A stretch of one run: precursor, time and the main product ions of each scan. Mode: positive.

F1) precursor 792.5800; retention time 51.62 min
high [above 50% of base peak]: m/z 183.973
mid [10-50%]: m/z 651.565,184.955,612.641,551.350
low [below 10%]: m/z 264.221,185.967,550.367,552.351,630.614

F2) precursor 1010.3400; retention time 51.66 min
high [above 50% of base peak]: m/z 993.064,992.058
mid [10-50%]: m/z 966.596,790.560,835.919,965.871,753.647,780.513,587.099,993.978

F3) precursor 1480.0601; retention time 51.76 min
high [above 50% of base peak]: m/z 759.625,720.702,721.688
mid [10-50%]: m/z 760.682,758.704,722.725,1172.871,1421.221,735.630,773.681

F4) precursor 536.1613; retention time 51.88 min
high [above 50% of base peak]: m/z 299.060,281.050,149.044
mid [10-50%]: m/z 415.035,344.975,359.027,221.083,167.055,223.062,341.017

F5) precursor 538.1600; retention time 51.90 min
high [above 50% of base peak]: m/z 301.057,149.044,299.060,417.033,283.047,281.050
mid [10-50%]: m/z 300.061,346.972,282.050,151.041

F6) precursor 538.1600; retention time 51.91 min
high [above 50% of base peak]: m/z 521.160
mid [10-50%]: m/z 505.171,283.049,281.052
low [below 10%]: m/z 520.326,282.070,521.783,504.401

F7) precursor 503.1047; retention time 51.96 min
high [above 50% of base peak]: m/z 149.044,299.060,281.050
mid [10-50%]: m/z 344.974,415.034,221.083,167.054,359.026,341.016,326.964

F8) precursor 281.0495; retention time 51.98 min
high [above 50% of base peak]: m/z 263.223
mid [10-50%]: m/z 245.233,221.174,235.185
low [below 10%]: m/z 262.150,207.198,189.169,264.249,223.155,239.086

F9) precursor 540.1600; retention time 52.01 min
high [above 50% of base peak]: m/z 301.057,283.047,419.030,149.044,151.041
mid [10-50%]: m/z 303.054,302.057,285.044,299.060,300.061

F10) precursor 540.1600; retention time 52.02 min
high [above 50% of base peak]: m/z 523.149
mid [10-50%]: m/z 507.149,522.261,283.027
low [below 10%]: m/z 285.022,284.023,523.751,506.184,282.031,281.050

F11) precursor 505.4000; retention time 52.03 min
high [above 50% of base peak]: m/z 149.044,417.034
mid [10-50%]: m/z 301.057,299.061,281.050,346.972,283.047,151.041,361.024,343.014

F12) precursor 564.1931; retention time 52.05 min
high [above 50% of base peak]: m/z 546.559
mid [10-50%]: m/z 545.597,346.280,547.426,519.454,445.147,534.629,475.138,423.171,501.389

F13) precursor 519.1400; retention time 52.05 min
high [above 50% of base peak]: m/z 299.060,281.050,149.044
mid [10-50%]: m/z 344.975,415.033,359.027,167.054,221.083
low [below 10%]: m/z 341.016,326.963

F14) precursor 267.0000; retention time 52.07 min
high [above 50% of base peak]: m/z 249.125
mid [10-50%]: m/z 169.113,211.113,231.196,225.177,249.958,123.139,197.098,207.149
low [below 10%]: m/z 248.265

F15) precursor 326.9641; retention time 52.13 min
high [above 50% of base peak]: m/z 326.964
low [below 10%]: m/z 98.984,311.939,174.991,312.941,296.914

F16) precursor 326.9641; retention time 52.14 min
high [above 50% of base peak]: m/z 250.964
mid [10-50%]: m/z 174.967,309.290
low [below 10%]: m/z 267.259,308.294,227.120,212.144,253.144,284.233

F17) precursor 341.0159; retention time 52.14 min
high [above 50% of base peak]: m/z 324.966
mid [10-50%]: m/z 325.996,323.254,281.332,299.288,295.252,285.299,322.147
low [below 10%]: m/z 95.095,123.098

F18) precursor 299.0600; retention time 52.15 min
high [above 50% of base peak]: m/z 281.199
mid [10-50%]: m/z 239.214,199.065,253.273,267.318,283.125,254.211,271.330,263.263,211.203

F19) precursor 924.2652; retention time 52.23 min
high [above 50% of base peak]: m/z 906.021,906.883,889.391,888.678,864.749
mid [10-50%]: m/z 429.147,907.605,668.000,297.007,865.704

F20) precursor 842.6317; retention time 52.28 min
high [above 50% of base peak]: m/z 657.644
mid [10-50%]: m/z 784.638,701.546,656.652,783.570
low [below 10%]: m/z 655.621,824.698

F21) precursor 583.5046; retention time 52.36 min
high [above 50% of base peak]: m/z 279.282
mid [10-50%]: m/z 565.552,269.218,491.490,285.227
low [below 10%]: m/z 509.621,203.161,287.326,547.629,267.287

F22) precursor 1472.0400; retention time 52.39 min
high [above 50% of base peak]: m/z 766.720,706.603
mid [10-50%]: m/z 780.723,720.707
low [below 10%]: m/z 950.802,719.971,889.657,1413.197,1234.228,782.821

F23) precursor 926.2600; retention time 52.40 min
high [above 50% of base peak]: m/z 908.691,890.893
mid [10-50%]: m/z 907.786,909.573,765.874,752.640,318.033,595.165,478.415,867.769

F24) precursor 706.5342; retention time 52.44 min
high [above 50% of base peak]: m/z 184.029,266.292
low [below 10%]: m/z 184.790,420.281,268.256

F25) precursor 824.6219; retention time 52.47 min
high [above 50% of base peak]: m/z 766.679
mid [10-50%]: m/z 184.032,806.695,765.562,639.669,764.686
low [below 10%]: m/z 683.647,221.030,807.646,262.138

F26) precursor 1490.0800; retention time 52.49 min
high [above 50% of base peak]: m/z 758.733,732.548
mid [10-50%]: m/z 784.638,706.645,772.825,746.690
low [below 10%]: m/z 967.863,798.890,720.684,1431.359

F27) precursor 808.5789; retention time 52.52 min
high [above 50% of base peak]: m/z 184.025
mid [10-50%]: m/z 748.566,749.546
low [below 10%]: m/z 624.516

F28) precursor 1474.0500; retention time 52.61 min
high [above 50% of base peak]: m/z 758.626,716.734,767.654
mid [10-50%]: m/z 706.627,768.745,766.790,784.766,772.697,707.590,708.595

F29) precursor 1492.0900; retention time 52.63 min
high [above 50% of base peak]: m/z 768.560
mid [10-50%]: m/z 746.700,734.722,760.810,759.641,732.706,707.599,990.922,758.739,733.715

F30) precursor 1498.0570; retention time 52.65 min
high [above 50% of base peak]: m/z 766.628,732.646
mid [10-50%]: m/z 780.700,949.784,731.952,767.637
low [below 10%]: m/z 950.777,746.691,915.638,792.758

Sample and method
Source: Mus musculus
Instrument: LTQ Orbitrap Velos
Preparation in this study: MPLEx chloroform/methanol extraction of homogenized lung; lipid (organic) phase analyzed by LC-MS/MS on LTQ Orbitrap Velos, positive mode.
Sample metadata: treatment: mock infection (PBS); method: lipidomics LC-MS/MS positive mode, LTQ Orbitrap Velos; material: lung; time: 4 days
Study: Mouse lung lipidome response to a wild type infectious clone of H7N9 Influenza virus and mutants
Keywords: omics, lipidomics, H7N9
MassIVE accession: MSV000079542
